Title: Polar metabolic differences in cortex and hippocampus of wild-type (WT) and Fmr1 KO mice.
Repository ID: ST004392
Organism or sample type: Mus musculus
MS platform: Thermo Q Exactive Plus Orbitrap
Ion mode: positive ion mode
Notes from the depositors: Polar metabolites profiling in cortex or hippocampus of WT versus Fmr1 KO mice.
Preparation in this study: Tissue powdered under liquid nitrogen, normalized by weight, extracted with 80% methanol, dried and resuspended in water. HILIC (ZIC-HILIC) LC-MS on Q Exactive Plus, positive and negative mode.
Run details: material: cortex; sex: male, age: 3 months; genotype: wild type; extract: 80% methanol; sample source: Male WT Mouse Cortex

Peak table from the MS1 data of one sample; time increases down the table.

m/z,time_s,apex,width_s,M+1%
368.388,88,1.1e5,10,-
628.194,88,1.0e5,10,-
818.589,88,1.0e5,12,-
832.584,88,1.0e5,12,-
634.541,88,9.2e4,14,-
224.914,88,8.3e4,12,-
629.195,88,8.0e4,9,-
226.913,88,6.8e4,19,-
610.184,88,6.3e4,12,-
499.269,88,5.5e4,14,-
776.232,88,5.3e4,6,-
518.311,88,5.2e4,9,-
86.952,88,4.5e4,7,-
505.411,89,3.8e5,10,29
808.586,89,2.8e5,10,46
718.538,89,8.9e4,17,48
773.945,91,6.8e5,7,76
810.600,91,6.7e5,12,54
729.588,91,6.0e5,12,43
699.245,91,5.5e5,9,30
776.558,91,4.5e5,13,47
449.348,91,4.4e5,10,23
786.600,91,3.6e5,12,57
758.569,91,3.4e5,12,42
703.574,91,3.1e5,12,48
752.558,91,2.4e5,14,54
84.509,91,2.4e5,10,-
339.289,91,2.2e5,29,-
81.618,91,2.2e5,10,-
421.317,91,2.2e5,10,-
341.305,91,1.8e5,32,-
74.072,91,1.6e5,15,-
692.918,91,1.4e5,6,83
764.938,91,1.1e5,7,104
719.434,91,1.0e5,29,-
84.620,91,9.6e4,13,-
740.519,91,8.6e4,13,-
772.937,91,8.5e4,7,85
81.730,91,8.4e4,17,-
101.108,91,7.9e4,22,-
592.324,91,7.5e4,26,-
780.588,91,6.3e4,16,-
184.073,92,5.2e5,33,-
788.616,92,4.9e5,33,53
940.498,92,2.1e5,7,85
702.543,92,1.4e5,16,-
736.927,92,1.4e5,10,89
81.289,92,1.3e5,23,-
744.553,92,9.5e4,16,-
796.584,92,7.8e4,14,63
746.605,92,7.6e4,22,-
81.401,92,5.2e4,16,-
814.669,93,1.0e5,16,50
746.568,93,8.6e4,22,-
125.000,93,6.9e4,20,-
511.303,93,4.1e4,7,-
73.025,95,6.8e5,4,-
284.295,95,2.6e5,33,-
298.310,95,2.2e5,23,-
73.137,95,1.6e5,4,-
158.083,95,1.0e5,27,-
313.273,96,1.5e5,35,-
891.659,96,1.2e5,35,-
928.005,96,1.1e5,22,98
936.519,96,8.6e4,19,97
270.279,96,7.7e4,25,-
819.287,96,6.5e4,11,-
808.665,96,4.3e4,16,-
683.913,96,4.0e4,10,-
454.155,98,6.3e5,14,20
920.997,98,5.7e5,22,-
710.592,98,4.3e5,19,44
138.055,98,3.3e5,26,-
73.137,98,2.8e5,9,-
918.986,98,1.9e5,24,-
369.351,98,1.7e5,13,29
564.535,98,1.1e5,23,-
215.055,98,9.5e4,9,-
164.307,98,8.7e4,10,-
232.082,98,8.0e4,13,-
594.582,98,7.5e4,13,-
896.769,98,7.0e4,30,-
935.012,98,6.7e4,9,-
300.253,98,6.6e4,19,-
882.731,98,6.5e4,12,-
602.338,98,5.6e4,24,-
73.249,98,5.1e4,6,-
184.060,98,4.6e4,9,-
337.274,98,4.2e4,7,-
728.603,99,6.2e5,25,35
204.087,99,4.0e5,22,-
186.076,99,2.9e5,27,-
144.066,99,2.4e5,26,-
546.524,99,1.5e5,20,41
126.055,99,1.4e5,26,-
828.691,99,1.1e5,26,64
238.071,99,5.4e4,7,-
420.332,99,4.2e4,10,-
860.313,101,2.2e5,11,40
872.645,101,1.2e5,27,53
297.242,101,1.1e5,29,-
571.286,101,1.0e5,24,-
281.247,101,9.4e4,29,-
98.060,101,8.6e4,33,-
276.097,101,6.9e4,17,-
378.266,101,6.7e4,19,-
271.227,101,6.1e4,16,-
80.050,101,5.7e4,17,-
756.633,101,4.6e4,10,-
708.577,101,4.4e4,9,-
367.143,102,6.5e5,23,18
918.484,102,2.3e5,19,-
910.487,102,1.9e5,17,70
73.024,102,1.8e5,9,-
921.500,102,1.8e5,23,-
303.232,102,1.7e5,14,-
526.314,102,1.5e5,29,-
102.165,102,1.1e5,22,-
102.221,102,1.0e5,22,-
385.306,102,8.7e4,20,-
922.784,102,8.0e4,29,-
526.293,102,6.5e4,23,-
178.050,102,5.8e4,16,-
102.277,102,5.6e4,10,-
898.783,102,5.1e4,26,-
108.045,102,4.3e4,14,-
263.200,103,4.6e5,14,21
583.324,103,4.0e5,32,-
361.273,103,3.9e5,29,25
933.508,103,2.0e5,24,108
601.334,103,1.5e5,32,-
279.232,103,1.0e5,23,-
253.216,103,9.6e4,29,-
921.999,103,8.6e4,13,-
326.163,103,8.5e4,14,-
480.309,103,7.9e4,20,-
288.199,103,7.9e4,14,-
570.282,105,3.4e5,24,-
286.238,105,1.6e5,30,-
304.175,105,1.1e5,22,-
191.179,105,9.4e4,27,-
271.154,105,9.3e4,16,-
438.297,105,8.6e4,24,-
426.357,105,8.5e4,27,-
246.152,105,6.8e4,7,-
502.293,105,6.6e4,24,-
159.065,105,5.7e4,10,-
221.117,105,5.5e4,9,-
400.280,105,4.3e4,10,-
452.221,106,9.8e4,12,-
244.227,106,6.9e4,23,-
265.180,106,6.7e4,22,-
348.201,106,5.6e4,14,-
466.329,106,5.5e4,16,-
229.236,106,5.1e4,13,-
299.200,108,6.6e5,13,25
530.529,108,6.0e5,7,-
352.248,108,5.1e5,13,29
292.202,108,4.5e5,16,18
113.060,108,3.2e5,19,-
168.069,108,3.2e5,16,-
482.324,108,2.9e5,32,26
400.342,108,2.0e5,25,-
544.340,108,1.8e5,30,32
621.303,108,1.7e5,22,38
603.293,108,1.3e5,26,41
272.258,108,1.1e5,30,-
167.070,108,1.1e5,19,-
404.095,108,1.0e5,27,-
135.117,108,9.4e4,26,-
149.096,108,8.3e4,26,-
258.116,108,7.1e4,14,-
309.228,108,6.9e4,12,-
242.248,108,6.7e4,30,-
289.216,108,6.7e4,7,-
93.070,108,6.7e4,27,-
924.798,108,6.0e4,29,-
203.107,108,5.8e4,17,-
136.039,108,5.3e4,16,-
172.116,109,5.2e5,12,-
255.159,109,4.7e5,12,15
233.153,109,3.1e5,13,-
525.375,109,2.9e5,33,-
195.102,109,2.1e5,16,-
272.185,109,1.7e5,12,-
562.302,109,1.6e5,13,-
116.053,109,1.4e5,12,-
398.290,109,1.4e5,13,-
191.143,109,1.1e5,20,-
105.070,109,1.1e5,32,-
149.060,109,1.0e5,14,-
173.133,109,1.0e5,16,-
161.132,109,9.7e4,20,-
107.086,109,9.5e4,30,-
147.080,109,8.9e4,40,-
209.154,109,8.5e4,22,-
151.112,109,8.3e4,22,-
342.248,109,8.2e4,12,-
167.107,109,8.0e4,22,-
165.091,109,7.9e4,27,-
573.304,109,7.6e4,23,-
253.143,109,7.1e4,7,-
117.070,109,6.9e4,22,-
271.205,109,6.3e4,10,-
249.185,109,6.1e4,19,-
215.143,109,5.5e4,7,-
253.180,109,5.3e4,7,-
496.302,109,5.1e4,10,-
129.070,109,5.0e4,10,-
700.248,109,5.0e4,9,-
454.293,111,2.1e5,25,26
468.308,111,1.8e5,19,-
174.131,111,1.6e5,10,-
179.107,111,1.3e5,20,-
193.122,111,1.2e5,32,-
584.327,111,1.1e5,33,-
156.042,111,1.0e5,12,-
125.096,111,9.6e4,27,-
520.313,111,8.6e4,13,-
581.308,111,8.0e4,26,-
223.169,111,7.9e4,19,-
295.227,111,7.7e4,24,-
254.211,111,7.2e4,9,-
272.222,111,6.9e4,12,-
182.190,111,6.8e4,12,-
152.071,111,6.8e4,13,-
217.107,111,6.5e4,9,-
588.360,111,6.5e4,13,-
275.200,111,6.4e4,14,-
214.099,111,6.3e4,20,-
151.148,111,6.3e4,9,-
165.127,111,6.3e4,13,-
89.071,111,5.9e4,14,-
191.107,111,5.7e4,14,-
145.101,111,5.7e4,12,-
101.108,111,5.6e4,12,-
237.185,111,5.4e4,13,-
188.130,111,4.6e4,10,-
233.117,112,6.6e5,12,15
251.128,112,5.8e5,9,14
237.148,112,2.5e5,17,-
494.324,112,2.5e5,22,29
109.102,112,2.1e5,25,-
555.293,112,1.8e5,22,-
219.138,112,1.3e5,16,-
211.133,112,1.2e5,20,-
520.340,112,1.2e5,22,-
251.185,112,1.0e5,10,-
153.091,112,9.6e4,26,-
344.254,112,9.6e4,9,-
163.075,112,9.5e4,19,-
149.133,112,8.0e4,22,-
221.154,112,7.7e4,23,-
225.148,112,7.4e4,10,-
923.486,112,7.4e4,13,106
267.195,112,6.5e4,19,-
179.143,112,6.3e4,13,-
197.117,112,6.1e4,13,-
401.344,112,6.1e4,33,-
212.085,112,5.4e4,12,-
163.112,114,6.5e5,16,13
123.081,114,5.8e5,17,15
408.162,114,2.9e5,12,-
200.201,114,2.6e5,20,-
204.105,114,2.3e5,7,-
230.211,114,2.2e5,16,-
97.065,114,2.1e5,19,-
73.077,114,2.0e5,10,-
121.101,114,1.9e5,20,-
95.086,114,1.9e5,27,-
195.138,114,1.6e5,20,-
281.196,114,1.6e5,12,-
111.081,114,1.6e5,20,-
205.122,114,1.5e5,12,-
288.253,114,1.5e5,19,-
169.086,114,1.4e5,17,-
328.233,114,1.4e5,12,-
139.112,114,1.4e5,17,-
115.076,114,1.3e5,16,-
137.096,114,1.1e5,22,-
398.326,114,1.1e5,20,-
123.117,114,1.1e5,22,-
230.248,114,1.1e5,19,-
181.122,114,9.1e4,22,-
214.216,114,8.7e4,19,-
85.077,114,8.3e4,12,-
217.122,114,8.2e4,14,-
930.482,114,8.0e4,26,-
81.070,114,8.0e4,26,-
251.164,114,7.9e4,22,-
147.117,114,7.9e4,17,-
265.143,114,7.4e4,10,-
257.190,114,7.3e4,14,-
282.279,114,7.0e4,35,-
102.128,114,6.7e4,13,-
159.117,114,6.4e4,12,-
235.133,114,5.7e4,13,-
169.122,114,5.3e4,17,-
237.196,114,5.0e4,12,-
261.127,115,4.0e5,10,-
301.216,115,3.5e5,13,16
370.295,115,3.0e5,16,18
372.310,115,2.8e5,16,-
449.348,115,2.2e5,16,-
311.206,115,1.6e5,10,-
424.215,115,1.3e5,10,-
237.170,115,1.2e5,12,-
139.075,115,1.2e5,19,-
201.127,115,9.1e4,17,-
207.138,115,8.1e4,20,-
371.326,115,7.5e4,7,-
291.195,115,6.9e4,7,-
157.170,115,6.8e4,14,-
212.201,115,6.7e4,12,-
140.011,115,6.7e4,13,-
127.076,115,5.9e4,16,-
506.297,115,5.9e4,7,-
416.373,115,5.6e4,6,-
153.127,115,5.4e4,12,-
319.227,116,4.7e5,13,24
337.237,116,4.0e5,13,20
118.065,116,2.0e5,43,-
637.298,116,1.4e5,14,84
240.232,116,1.0e5,39,-
177.127,116,9.7e4,17,-
265.216,116,9.0e4,12,-
109.065,116,8.5e4,25,-
284.207,116,7.3e4,7,-
235.169,116,6.9e4,20,-
469.312,116,6.8e4,9,-
206.154,116,5.3e4,9,-
120.089,116,5.2e4,10,-
344.279,118,5.8e5,14,20
267.180,118,4.1e5,10,-
684.273,118,3.0e5,9,36
146.118,118,2.8e5,9,-
198.185,118,2.0e5,12,-
343.295,118,1.8e5,13,-
698.288,118,1.6e5,10,-
141.091,118,1.3e5,16,-
387.260,118,1.1e5,7,-
600.360,118,1.1e5,10,-
155.107,118,1.0e5,20,-
216.196,118,8.9e4,12,-
213.149,118,8.1e4,10,-
163.148,118,7.6e4,13,-
181.159,118,7.2e4,10,-
172.133,118,7.0e4,61,-
99.044,118,6.8e4,19,-
151.075,118,5.5e4,7,-
194.085,119,5.5e5,12,-
279.170,119,4.5e5,9,-
223.154,119,3.8e5,7,-
274.274,119,2.2e5,19,-
305.153,119,2.0e5,7,-
132.102,119,1.5e5,72,-
180.175,119,1.5e5,7,-
314.217,119,1.3e5,6,-
297.191,119,1.3e5,6,-
431.286,119,1.3e5,9,-
208.170,119,1.1e5,7,-
350.207,119,1.1e5,6,-
183.102,119,9.5e4,29,-
388.254,119,9.1e4,7,-
342.264,119,8.8e4,9,-
124.059,119,8.4e4,20,-
172.097,119,6.2e4,13,-
353.232,121,5.2e5,10,-
245.186,121,4.8e5,7,-
156.138,121,4.7e5,14,-
316.248,121,2.9e5,10,-
316.223,121,1.6e5,7,-
526.258,121,1.5e5,7,-
344.228,121,1.1e5,7,-
388.306,121,6.3e4,7,-
253.165,122,3.6e5,7,-
264.268,122,2.6e5,37,-
212.165,122,2.6e5,7,-
392.185,122,2.0e5,6,-
283.175,122,1.6e5,7,-
287.141,122,1.4e5,7,-
654.271,122,1.3e5,6,-
559.345,122,1.3e5,6,-
150.058,122,1.2e5,7,-
556.314,122,1.2e5,9,-
380.256,122,1.2e5,10,-
360.274,122,1.1e5,7,-
314.232,122,1.1e5,6,-
574.233,122,1.0e5,6,-
729.609,122,1.0e5,9,-
95.050,122,8.6e4,23,-
209.117,122,8.1e4,20,-
342.239,122,7.6e4,6,-
564.535,122,7.2e4,10,-
231.170,124,6.8e5,9,-
239.148,124,6.3e5,7,-
316.103,124,3.6e5,9,-
288.217,124,3.4e5,7,-
209.138,124,3.3e5,7,-
151.039,124,3.1e5,9,-
